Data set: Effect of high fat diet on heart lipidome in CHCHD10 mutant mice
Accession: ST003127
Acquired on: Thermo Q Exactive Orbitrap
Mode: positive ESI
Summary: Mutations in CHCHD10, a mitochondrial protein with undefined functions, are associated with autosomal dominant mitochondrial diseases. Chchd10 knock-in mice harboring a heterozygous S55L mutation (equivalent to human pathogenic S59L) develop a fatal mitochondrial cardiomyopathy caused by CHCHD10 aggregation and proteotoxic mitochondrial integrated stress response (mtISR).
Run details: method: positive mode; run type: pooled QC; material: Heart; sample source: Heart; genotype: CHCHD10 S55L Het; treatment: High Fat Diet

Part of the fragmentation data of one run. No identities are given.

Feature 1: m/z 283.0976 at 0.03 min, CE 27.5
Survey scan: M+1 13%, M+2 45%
BEGIN PEAKS
(109.0757, 1)
(173.0120, 3)
(191.0237, 49)
(214.0394, 2)
(254.1027, 1)
(283.0973, 100)
END PEAKS

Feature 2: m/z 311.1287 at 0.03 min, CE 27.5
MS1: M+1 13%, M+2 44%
BEGIN PEAKS
(173.0144, 1)
(191.0236, 6)
(201.0452, 2)
(219.0550, 24)
(242.0711, 1)
(311.1286, 100)
END PEAKS

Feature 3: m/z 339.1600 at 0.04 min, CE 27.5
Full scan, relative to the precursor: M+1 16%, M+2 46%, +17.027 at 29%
BEGIN PEAKS
(55.0664, 3)
(219.0549, 24)
(339.1598, 100)
END PEAKS

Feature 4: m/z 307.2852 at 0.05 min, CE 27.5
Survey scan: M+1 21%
BEGIN PEAKS
(90.9765, 10)
(153.1385, 55)
(220.9067, 8)
(238.9172, 5)
(307.2847, 100)
END PEAKS

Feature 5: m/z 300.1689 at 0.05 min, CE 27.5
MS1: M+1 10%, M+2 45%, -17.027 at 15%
BEGIN PEAKS
(72.0808, 5)
(89.0598, 2)
(133.0857, 1)
(158.0218, 2)
(171.0429, 2)
(173.9931, 1)
(176.0087, 7)
(176.0327, 4)
(184.0374, 1)
(185.0459, 1)
(186.0537, 1)
(197.0580, 1)
(212.0689, 100)
(214.0834, 2)
(228.0682, 2)
(228.0877, 13)
(229.0956, 28)
(240.0998, 6)
(256.1184, 7)
(257.1274, 6)
(271.1293, 7)
(300.1700, 2)
END PEAKS

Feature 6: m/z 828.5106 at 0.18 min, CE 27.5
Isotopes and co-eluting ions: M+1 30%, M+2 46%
BEGIN PEAKS
(71.0774, 50)
(77.9270, 60)
(120.0189, 69)
(189.2048, 65)
(305.8679, 70)
(498.6720, 100)
(666.3459, 89)
(747.6036, 68)
END PEAKS

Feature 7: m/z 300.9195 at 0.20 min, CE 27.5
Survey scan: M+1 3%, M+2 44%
BEGIN PEAKS
(111.0439, 3)
(129.0544, 9)
(147.0648, 7)
(171.1009, 3)
(176.0087, 1)
(189.0855, 1)
(208.8826, 2)
(212.0689, 23)
(213.0719, 4)
(226.8931, 11)
(228.0866, 2)
(229.0962, 8)
(236.8774, 22)
(240.0997, 2)
(240.2316, 4)
(254.8880, 100)
(259.0979, 1)
(259.8933, 1)
(277.9038, 5)
END PEAKS

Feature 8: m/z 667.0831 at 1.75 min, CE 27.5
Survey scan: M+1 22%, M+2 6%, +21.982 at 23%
BEGIN PEAKS
(136.0616, 100)
(348.0697, 52)
(558.2986, 1)
END PEAKS

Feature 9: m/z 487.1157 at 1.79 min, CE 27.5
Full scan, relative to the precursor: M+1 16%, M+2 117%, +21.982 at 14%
BEGIN PEAKS
(76.0215, 6)
(108.0112, 2)
(130.0496, 1)
(152.0374, 100)
(162.0217, 13)
(179.0483, 62)
(189.0326, 14)
(215.0486, 1)
(233.0586, 42)
(238.0202, 1)
(245.0592, 2)
(255.0451, 2)
(290.0796, 1)
(291.0623, 2)
(308.0905, 62)
(308.1191, 1)
(340.0625, 19)
(358.0757, 1)
(412.0819, 4)
(469.2672, 1)
(487.1123, 1)
END PEAKS

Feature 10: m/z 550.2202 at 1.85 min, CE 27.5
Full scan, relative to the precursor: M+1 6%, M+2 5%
BEGIN PEAKS
(100.0756, 4)
(112.0503, 3)
(246.1808, 100)
(288.1899, 1)
END PEAKS

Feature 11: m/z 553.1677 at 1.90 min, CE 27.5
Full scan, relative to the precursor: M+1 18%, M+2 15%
BEGIN PEAKS
(86.0964, 4)
(104.1068, 65)
(112.8956, 12)
(122.9239, 3)
(196.8776, 1)
(201.9330, 2)
(201.9659, 1)
(206.0550, 2)
(207.0137, 4)
(236.9921, 36)
(296.0654, 100)
(296.0917, 1)
(374.0356, 5)
(379.1921, 1)
(390.0136, 1)
(464.0285, 1)
(489.9412, 1)
END PEAKS

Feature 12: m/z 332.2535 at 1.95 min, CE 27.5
BEGIN PEAKS
(104.1068, 100)
(112.8955, 2)
(159.0275, 29)
(169.9855, 4)
(170.0322, 3)
(185.9594, 65)
(196.8776, 1)
(201.9333, 15)
(207.0138, 1)
(291.0692, 6)
END PEAKS

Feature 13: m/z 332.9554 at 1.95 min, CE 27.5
BEGIN PEAKS
(104.1068, 79)
(105.1101, 7)
(112.8955, 2)
(152.0216, 1)
(159.0275, 11)
(160.0318, 2)
(169.9855, 5)
(170.0323, 5)
(185.9594, 100)
(196.8774, 1)
(201.9333, 28)
(207.0140, 2)
(291.0688, 2)
(292.0722, 1)
END PEAKS

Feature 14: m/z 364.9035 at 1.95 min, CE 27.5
BEGIN PEAKS
(85.0283, 1)
(96.9217, 2)
(152.0565, 3)
(162.1122, 20)
(196.8778, 1)
(201.9333, 100)
(204.1226, 18)
(212.8516, 1)
(222.9879, 2)
(248.1487, 2)
END PEAKS

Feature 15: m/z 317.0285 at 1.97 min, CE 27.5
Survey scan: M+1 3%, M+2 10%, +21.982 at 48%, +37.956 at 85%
BEGIN PEAKS
(112.8957, 2)
(136.0480, 5)
(140.9945, 2)
(152.0218, 13)
(154.0585, 7)
(156.0419, 2)
(169.9856, 76)
(170.0323, 62)
(185.9595, 100)
(200.0679, 4)
(201.9336, 2)
(276.0515, 1)
END PEAKS

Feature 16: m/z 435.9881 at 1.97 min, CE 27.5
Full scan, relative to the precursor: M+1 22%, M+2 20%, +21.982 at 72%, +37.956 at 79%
BEGIN PEAKS
(185.9595, 100)
END PEAKS

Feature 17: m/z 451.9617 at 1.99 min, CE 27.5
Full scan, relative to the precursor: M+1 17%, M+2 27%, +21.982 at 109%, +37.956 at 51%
BEGIN PEAKS
(185.9592, 2)
(201.9333, 100)
END PEAKS

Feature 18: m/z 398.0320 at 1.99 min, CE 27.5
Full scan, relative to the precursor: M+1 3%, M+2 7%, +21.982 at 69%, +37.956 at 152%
BEGIN PEAKS
(148.0036, 100)
END PEAKS

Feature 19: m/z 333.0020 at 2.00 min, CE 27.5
BEGIN PEAKS
(104.1068, 45)
(105.1102, 4)
(152.0220, 1)
(159.0275, 14)
(160.0320, 5)
(169.9855, 5)
(170.0324, 6)
(185.9595, 100)
(201.9333, 31)
(291.0692, 2)
(292.0722, 3)
END PEAKS

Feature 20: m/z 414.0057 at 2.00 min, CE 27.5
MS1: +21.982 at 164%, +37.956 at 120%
BEGIN PEAKS
(163.9776, 100)
(164.0068, 1)
(169.9854, 2)
(201.9336, 2)
END PEAKS

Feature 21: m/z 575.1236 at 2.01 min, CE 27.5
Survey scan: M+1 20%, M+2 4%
BEGIN PEAKS
(132.0764, 1)
(175.0014, 26)
(176.0404, 2)
(185.9595, 3)
(187.9570, 2)
(192.0147, 2)
(201.9333, 7)
(203.9309, 1)
(207.0135, 2)
(207.9886, 1)
(222.9875, 1)
(307.0433, 100)
END PEAKS

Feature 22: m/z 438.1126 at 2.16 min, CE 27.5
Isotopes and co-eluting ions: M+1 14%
BEGIN PEAKS
(65.8892, 2)
(140.1433, 10)
(145.1245, 3)
(152.0219, 21)
(159.0279, 5)
(169.9854, 31)
(170.0324, 100)
(174.9999, 2)
(184.0776, 2)
(185.9594, 29)
(187.9566, 19)
(201.9340, 8)
(206.8051, 2)
(271.1550, 2)
(291.0690, 5)
(307.0432, 9)
(395.4103, 35)
END PEAKS

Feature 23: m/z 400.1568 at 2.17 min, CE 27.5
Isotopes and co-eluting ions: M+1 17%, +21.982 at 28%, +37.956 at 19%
BEGIN PEAKS
(90.0549, 6)
(102.0549, 1)
(132.0766, 100)
(136.0617, 1)
(250.0930, 2)
(251.0960, 3)
END PEAKS

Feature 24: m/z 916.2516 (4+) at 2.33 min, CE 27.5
BEGIN PEAKS
(54.4216, 10)
(61.2315, 11)
(66.9628, 10)
(72.2880, 13)
(73.1569, 11)
(73.3774, 11)
(76.0310, 11)
(78.6201, 11)
(86.0964, 100)
(91.8104, 66)
(121.4103, 12)
(146.0354, 13)
(152.5706, 13)
(174.3967, 13)
(253.1439, 15)
(267.2322, 18)
(272.8868, 13)
(280.8996, 13)
(325.2470, 13)
(391.5477, 14)
(823.6531, 14)
(1979.4330, 16)
END PEAKS

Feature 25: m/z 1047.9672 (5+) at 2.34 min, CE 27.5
BEGIN PEAKS
(51.0419, 36)
(60.5519, 31)
(72.0806, 38)
(75.2808, 39)
(88.9961, 45)
(91.8107, 100)
(105.7303, 39)
(132.7657, 44)
(153.2532, 47)
(185.0140, 39)
(202.3289, 45)
(278.3223, 45)
(415.1745, 44)
(823.5577, 54)
(901.8282, 57)
(1906.0087, 66)
(4163.6567, 66)
(4991.1289, 61)
END PEAKS

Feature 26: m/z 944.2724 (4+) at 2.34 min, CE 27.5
BEGIN PEAKS
(61.5018, 7)
(86.0964, 100)
(86.7529, 10)
(91.8091, 11)
(98.5154, 9)
(104.0531, 12)
(115.4055, 9)
(170.0327, 14)
(177.4996, 10)
(195.7172, 9)
(201.9321, 9)
(217.5450, 9)
(279.9631, 11)
(316.1315, 17)
(637.3320, 11)
(787.9110, 13)
(1270.0837, 12)
(2161.1396, 17)
(2646.8491, 13)
END PEAKS

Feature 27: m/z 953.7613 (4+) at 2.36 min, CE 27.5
BEGIN PEAKS
(50.1194, 21)
(50.7143, 15)
(51.3463, 17)
(52.3706, 16)
(54.2279, 15)
(54.3136, 17)
(57.6319, 18)
(65.0166, 15)
(66.6748, 16)
(73.2982, 19)
(73.6731, 16)
(73.8280, 18)
(82.6769, 15)
(88.2192, 20)
(91.8063, 20)
(91.8114, 100)
(104.0527, 31)
(170.0320, 22)
(201.9347, 21)
(209.6554, 21)
(534.4127, 22)
(807.6613, 22)
END PEAKS

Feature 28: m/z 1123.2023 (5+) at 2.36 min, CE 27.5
BEGIN PEAKS
(63.9942, 33)
(73.2395, 38)
(76.4781, 45)
(85.2438, 40)
(91.8084, 100)
(92.6072, 39)
(108.9158, 48)
(109.0447, 40)
(112.4019, 38)
(138.6172, 37)
(197.0739, 43)
(212.3601, 44)
(232.0871, 47)
(236.4556, 44)
(314.6025, 48)
(787.3669, 48)
(800.0979, 51)
(1108.8605, 49)
(1223.0138, 58)
(1575.5145, 52)
(1803.3013, 61)
(3926.2607, 73)
(3930.4036, 59)
(3960.8896, 66)
(4105.7305, 62)
(4904.6221, 72)
(5424.2192, 85)
(5481.8423, 74)
END PEAKS

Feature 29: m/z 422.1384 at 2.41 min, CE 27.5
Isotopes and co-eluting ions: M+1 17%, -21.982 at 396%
BEGIN PEAKS
(97.0284, 2)
(97.0646, 1)
(127.1116, 2)
(136.0480, 86)
(141.0997, 1)
(154.0584, 100)
(159.0276, 11)
(169.9856, 1)
(172.0318, 1)
(172.1413, 1)
(201.9329, 2)
(214.7838, 1)
(270.3250, 1)
(278.7748, 1)
(291.0691, 7)
(333.7018, 1)
(391.0362, 1)
(398.7321, 1)
END PEAKS

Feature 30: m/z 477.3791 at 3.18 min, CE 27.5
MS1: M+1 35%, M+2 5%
BEGIN PEAKS
(60.0811, 2)
(102.1276, 100)
END PEAKS

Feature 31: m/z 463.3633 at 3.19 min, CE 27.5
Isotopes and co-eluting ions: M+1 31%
BEGIN PEAKS
(88.1120, 100)
(376.2590, 1)
END PEAKS

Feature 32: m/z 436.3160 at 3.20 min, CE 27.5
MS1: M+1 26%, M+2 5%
BEGIN PEAKS
(293.1847, 1)
(376.2585, 100)
(394.2701, 3)
END PEAKS

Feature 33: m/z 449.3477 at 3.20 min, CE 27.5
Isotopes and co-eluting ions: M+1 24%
BEGIN PEAKS
(74.0964, 100)
(376.2574, 3)
END PEAKS

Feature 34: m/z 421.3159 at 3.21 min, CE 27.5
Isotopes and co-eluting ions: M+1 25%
BEGIN PEAKS
(376.2586, 100)
(394.2698, 3)
END PEAKS

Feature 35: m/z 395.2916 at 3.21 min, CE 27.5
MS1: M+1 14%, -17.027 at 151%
BEGIN PEAKS
(377.2616, 5)
(378.2644, 100)
END PEAKS

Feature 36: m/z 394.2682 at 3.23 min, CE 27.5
BEGIN PEAKS
(376.2587, 4)
(377.2616, 100)
END PEAKS

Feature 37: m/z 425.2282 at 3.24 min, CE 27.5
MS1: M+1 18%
BEGIN PEAKS
(55.9045, 19)
(59.0493, 27)
(65.9269, 18)
(180.8730, 22)
(180.9036, 100)
(185.9596, 26)
(205.0329, 27)
(288.0296, 24)
END PEAKS

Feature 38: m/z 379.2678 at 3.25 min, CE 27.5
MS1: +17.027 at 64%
BEGIN PEAKS
(56.4462, 1)
(64.9421, 1)
(74.1733, 1)
(105.6599, 2)
(127.1808, 2)
(148.2389, 1)
(153.6219, 2)
(192.7240, 2)
(297.6570, 2)
(337.5619, 2)
(379.2674, 100)
END PEAKS

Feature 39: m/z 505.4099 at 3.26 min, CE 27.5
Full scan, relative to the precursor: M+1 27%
BEGIN PEAKS
(129.1020, 1)
(130.1588, 100)
(133.0857, 1)
(488.0154, 1)
END PEAKS

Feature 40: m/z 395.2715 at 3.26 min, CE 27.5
BEGIN PEAKS
(377.2618, 4)
(378.2644, 100)
END PEAKS

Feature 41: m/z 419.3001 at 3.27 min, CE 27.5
BEGIN PEAKS
(71.0856, 2)
(149.0231, 2)
(376.2586, 100)
(394.2701, 4)
END PEAKS

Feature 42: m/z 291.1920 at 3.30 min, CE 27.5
BEGIN PEAKS
(57.0338, 1)
(70.0651, 1)
(98.9841, 2)
(116.0706, 2)
(159.0275, 100)
END PEAKS

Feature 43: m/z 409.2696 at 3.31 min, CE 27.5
BEGIN PEAKS
(59.9938, 34)
(128.9778, 38)
(185.9590, 100)
(235.0997, 40)
(369.2193, 49)
END PEAKS

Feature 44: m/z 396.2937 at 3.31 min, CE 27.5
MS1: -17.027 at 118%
BEGIN PEAKS
(378.2642, 5)
(379.2673, 100)
END PEAKS

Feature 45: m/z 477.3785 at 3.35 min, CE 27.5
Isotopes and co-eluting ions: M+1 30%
BEGIN PEAKS
(60.0810, 2)
(102.1276, 100)
END PEAKS

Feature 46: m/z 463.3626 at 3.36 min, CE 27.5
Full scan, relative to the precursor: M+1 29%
BEGIN PEAKS
(88.1120, 100)
END PEAKS

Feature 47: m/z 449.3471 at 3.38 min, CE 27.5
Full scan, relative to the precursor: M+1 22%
BEGIN PEAKS
(74.0964, 100)
(376.2585, 5)
END PEAKS

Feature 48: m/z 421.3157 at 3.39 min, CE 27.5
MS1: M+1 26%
BEGIN PEAKS
(376.2585, 100)
(394.2687, 3)
END PEAKS

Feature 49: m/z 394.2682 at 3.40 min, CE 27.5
BEGIN PEAKS
(376.2585, 3)
(377.2617, 100)
END PEAKS

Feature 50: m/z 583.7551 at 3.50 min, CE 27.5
BEGIN PEAKS
(64.9173, 4)
(184.0734, 3)
(251.1175, 36)
(252.1223, 8)
(280.1437, 10)
(283.1063, 3)
(297.1230, 7)
(304.1177, 15)
(319.1296, 6)
(343.1280, 100)
(344.1315, 23)
(402.1802, 28)
(403.1845, 9)
(415.1861, 4)
(495.2012, 10)
(496.2020, 6)
(505.2266, 3)
(509.2190, 5)
(510.2225, 5)
(523.2346, 5)
(524.2368, 8)
(553.2090, 5)
(555.2307, 4)
(565.2446, 11)
(566.2308, 16)
(567.2283, 7)
(568.2304, 33)
(569.2338, 12)
END PEAKS

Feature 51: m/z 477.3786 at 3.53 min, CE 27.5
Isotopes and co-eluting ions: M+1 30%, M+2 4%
BEGIN PEAKS
(60.0810, 2)
(102.1276, 100)
END PEAKS
